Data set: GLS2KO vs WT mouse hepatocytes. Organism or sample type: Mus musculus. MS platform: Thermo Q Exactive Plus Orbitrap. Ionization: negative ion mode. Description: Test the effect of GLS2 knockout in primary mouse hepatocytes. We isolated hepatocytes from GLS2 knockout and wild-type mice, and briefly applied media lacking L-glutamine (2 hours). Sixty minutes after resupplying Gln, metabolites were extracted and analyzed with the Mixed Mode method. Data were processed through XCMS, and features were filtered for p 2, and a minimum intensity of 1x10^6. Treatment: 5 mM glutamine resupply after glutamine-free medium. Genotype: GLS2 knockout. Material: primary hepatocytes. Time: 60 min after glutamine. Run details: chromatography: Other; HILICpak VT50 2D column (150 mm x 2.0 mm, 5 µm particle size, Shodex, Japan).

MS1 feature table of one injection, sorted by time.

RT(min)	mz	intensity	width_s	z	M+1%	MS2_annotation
6.47	364.878	6.5e5	2	-	-
6.47	432.866	4.8e5	2	-	-
6.47	366.875	4.2e5	2	-	-
6.50	237.091	1.7e7	7	1	8
6.50	124.007	8.2e6	8	1	2	C2H7NO3S [M-H]-
6.50	98.949	7.8e6	34	-	-
6.50	295.050	4.4e6	5	1	7
6.50	100.946	2.6e6	33	-	-
6.50	181.966	1.8e6	6	1	2
6.50	353.009	1.1e6	6	1	7
6.50	144.030	8.1e5	7	-	-
6.50	126.020	5.6e5	5	-	-
6.50	470.923	4.4e5	6	1	8
6.51	410.968	5.3e5	6	1	7
6.55	116.035	1.3e6	19	1	4
6.56	122.976	1.2e6	15	1	2	C2H3O4S-
6.58	92.836	5.2e5	5	-	-
6.59	119.976	4.0e6	16	1	2	C2H2NO3S-
6.59	93.020	5.2e5	6	-	-
6.59	127.051	4.7e5	5	-	-
6.64	92.928	6.5e7	24	-	-
6.64	94.925	4.5e7	24	-	-
6.64	268.801	1.2e7	24	-	-
6.64	270.798	7.8e6	23	-	-
6.64	96.922	7.6e6	22	-	-
6.64	266.804	7.6e6	24	-	-
6.64	152.884	6.3e6	21	-	-
6.64	210.842	4.5e6	24	-	-
6.64	326.760	4.5e6	23	-	-
6.64	328.757	3.5e6	24	-	-
6.64	208.845	3.4e6	24	-	-
6.64	272.795	2.6e6	19	-	-
6.64	324.763	2.5e6	19	-	-
6.64	212.839	2.3e6	24	-	-
6.64	386.716	2.2e6	23	-	-
6.64	154.881	2.1e6	22	-	-
6.64	384.719	2.1e6	23	-	-
6.64	444.674	2.0e6	22	-	-
6.64	502.632	1.9e6	19	-	-
6.64	442.677	1.8e6	23	-	-
6.64	330.754	1.6e6	19	-	-
6.64	500.635	1.3e6	22	1	9
6.64	560.592	1.2e6	22	-	-
6.64	446.671	1.2e6	24	-	-
6.64	504.629	1.1e6	22	1	6
6.64	388.713	1.1e6	24	-	-
6.64	618.552	1.1e6	22	1	29
6.64	382.722	1.0e6	22	-	-
6.64	562.589	9.8e5	23	1	4
6.64	558.595	8.3e5	23	-	-
6.64	440.680	6.2e5	23	-	-
6.64	676.512	5.9e5	23	1	56
6.64	794.427	5.9e5	23	-	-
6.64	796.424	5.5e5	23	1	23
6.64	680.507	5.4e5	22	1	19
6.64	622.547	5.3e5	23	1	21
6.64	616.555	5.2e5	23	1	38
6.64	736.467	5.1e5	22	-	-
6.64	448.668	4.6e5	22	-	-
6.64	214.837	4.0e5	24	-	-
6.64	738.464	4.0e5	20	-	-
6.65	150.887	6.1e6	22	-	-
6.65	70.946	5.0e6	26	-	-
6.65	72.943	4.2e6	26	-	-
6.65	83.025	4.5e5	22	-	-
6.66	74.940	8.6e5	24	-	-
6.68	80.975	7.9e5	25	-	-
6.71	127.051	5.1e5	5	-	-
6.72	678.510	7.4e5	23	-	-
6.74	288.778	2.2e6	21	-	-
6.74	128.035	1.1e6	17	1	6
6.75	290.775	6.5e5	21	-	-
6.75	83.025	5.3e5	9	-	-
6.75	117.019	4.5e5	22	-	-	C4H5O4-
6.79	127.051	5.9e5	3	-	-
6.79	126.759	4.1e5	7	-	-
6.88	126.905	8.3e7	34	-	-
6.88	102.957	2.0e7	39	1	1
6.88	75.009	2.9e6	25	-	-
6.88	96.970	6.6e5	28	-	-
6.88	160.062	5.5e5	31	-	-	C6H10NO4-
6.92	280.827	5.2e5	20	-	-
6.93	127.051	5.8e5	8	-	-
6.96	126.759	5.5e5	6	-	-
6.97	278.830	1.2e6	20	-	-
6.97	276.833	8.8e5	20	-	-
6.97	218.874	7.3e5	28	-	-
6.99	85.004	2.5e6	38	-	-	C2HN2O2-
6.99	228.903	1.3e6	18	-	-
6.99	286.862	1.2e6	14	1	3
6.99	170.944	1.2e6	22	1	3
6.99	230.900	9.0e5	16	1	3
6.99	83.025	8.2e5	14	1	4
6.99	220.871	6.8e5	35	-	-
6.99	160.915	4.4e5	15	-	-
6.99	162.882	4.1e5	12	-	-
7.02	296.890	1.8e6	15	1	2
7.02	327.907	1.5e6	7	1	3
7.02	356.846	4.6e5	14	-	-
7.02	341.922	4.2e5	7	-	-
7.02	113.108	4.0e5	10	-	-
7.07	364.878	7.6e5	15	-	-
7.07	366.875	4.2e5	15	-	-
7.09	238.932	2.8e6	25	1	3
7.09	306.919	2.5e6	21	1	5
7.09	432.866	5.3e5	15	1	7
7.10	500.853	4.4e5	13	1	8
7.12	374.907	1.6e6	19	-	-
7.17	442.894	1.2e6	23	1	6
7.17	510.881	1.1e6	22	1	7
7.17	578.870	6.8e5	22	1	9
7.17	376.904	4.9e5	20	-	-
7.17	646.858	4.2e5	22	-	-
7.19	114.990	5.4e5	22	-	-
7.22	112.986	6.8e7	79	-	-
7.25	85.004	2.2e6	3	-	-
7.25	112.863	4.3e5	9	-	-
7.26	180.973	5.2e6	63	1	3
7.26	113.989	1.5e6	74	-	-
7.32	113.108	4.7e5	7	-	-
7.35	248.960	1.1e7	58	1	4
7.35	316.948	9.1e6	55	1	5
7.35	384.936	5.4e6	53	-	-
7.35	452.923	4.3e6	50	-	-
7.35	520.910	3.0e6	42	1	7
7.35	588.898	1.9e6	46	-	-
7.38	92.928	4.5e5	5	-	-
7.39	128.035	1.8e6	20	-	-
7.39	656.887	9.9e5	47	-	-
7.39	724.876	6.9e5	46	1	16
7.39	196.023	5.9e5	16	-	-
7.39	792.865	4.7e5	45	-	-
7.41	114.990	5.6e5	55	-	-
7.43	113.108	4.9e5	7	-	-
7.58	112.863	4.2e5	10	-	-
7.66	112.863	5.4e5	3	-	-
7.66	113.108	5.2e5	6	1	2
7.84	113.108	4.2e5	3	-	-
7.85	112.863	5.0e5	3	-	-
8.00	113.108	4.7e5	4	-	-
8.13	187.072	1.3e6	20	1	7
8.26	327.907	8.2e5	59	-	-
8.56	102.957	4.2e5	11	-	-
8.64	371.933	1.1e6	32	-	-
8.73	276.799	2.8e6	21	-	-
8.82	194.892	1.3e6	80	-	-
8.82	349.024	7.4e5	17	1	8
8.83	103.040	4.7e5	109	1	5	C4H7O3-
8.83	182.989	4.1e5	73	-	-	C3HF6O2-
8.90	75.009	2.1e6	79	-	-
8.90	69.009	7.6e5	130	-	-
8.90	195.051	6.4e5	21	-	-
8.92	213.049	9.5e6	45	1	7
8.92	281.037	1.6e6	25	-	-
9.15	381.101	1.1e6	37	-	-
9.15	145.240	7.3e5	8	1	6
9.17	144.883	5.7e5	4	1	5
9.29	313.113	9.0e6	33	1	10
9.29	127.051	5.5e6	32	1	5
9.29	128.035	2.9e6	32	-	-	C5H6NO3-
9.29	481.164	1.0e6	29	-	-
9.29	146.059	7.0e5	30	1	6
9.31	145.062	9.7e7	30	1	6
9.31	109.041	4.4e5	27	-	-	C5H5N2O-
9.32	291.131	4.4e5	21	-	-
9.35	145.240	6.8e5	7	1	6
9.35	203.021	6.7e5	32	1	5
9.38	126.905	7.0e7	116	-	-
9.38	98.949	1.0e7	35	-	-
9.38	100.946	3.3e6	35	-	-
9.46	294.956	3.0e6	46	-	-
9.79	85.004	2.6e6	169	-	-	C2HN2O2-
9.80	92.025	1.6e6	172	-	-	C4H2N3-
9.80	83.025	5.1e5	172	-	-
9.90	75.009	2.9e6	68	-	-
9.90	194.892	8.9e5	153	1	1
10.05	126.759	5.2e5	6	-	-
10.05	127.051	4.1e5	7	-	-
10.08	102.056	5.4e5	79	-	-
10.19	127.051	4.0e5	5	-	-
10.21	337.045	4.6e5	24	1	11
10.29	127.051	5.5e5	3	-	-
10.34	69.009	7.7e5	84	-	-
10.35	75.009	3.2e6	16	-	-
10.35	85.004	2.7e6	21	-	-
10.35	92.025	1.6e6	21	-	-
10.35	83.025	4.8e5	21	-	-
10.35	126.759	4.3e5	3	-	-
10.39	126.905	6.6e7	21	-	-
10.39	276.799	9.1e6	183	-	-
10.39	100.946	1.5e6	16	-	-
10.39	250.840	4.1e5	132	-	-
10.41	98.949	4.5e6	16	-	-
10.45	145.062	1.2e6	33	-	-
10.49	126.759	4.8e5	3	-	-
10.60	214.049	1.6e6	42	1	5	C5H13NO6P-
10.73	248.843	1.3e6	172	-	-
10.74	127.051	6.1e5	6	-	-
10.77	92.025	1.6e6	49	-	-
10.83	126.759	4.7e5	10	-	-
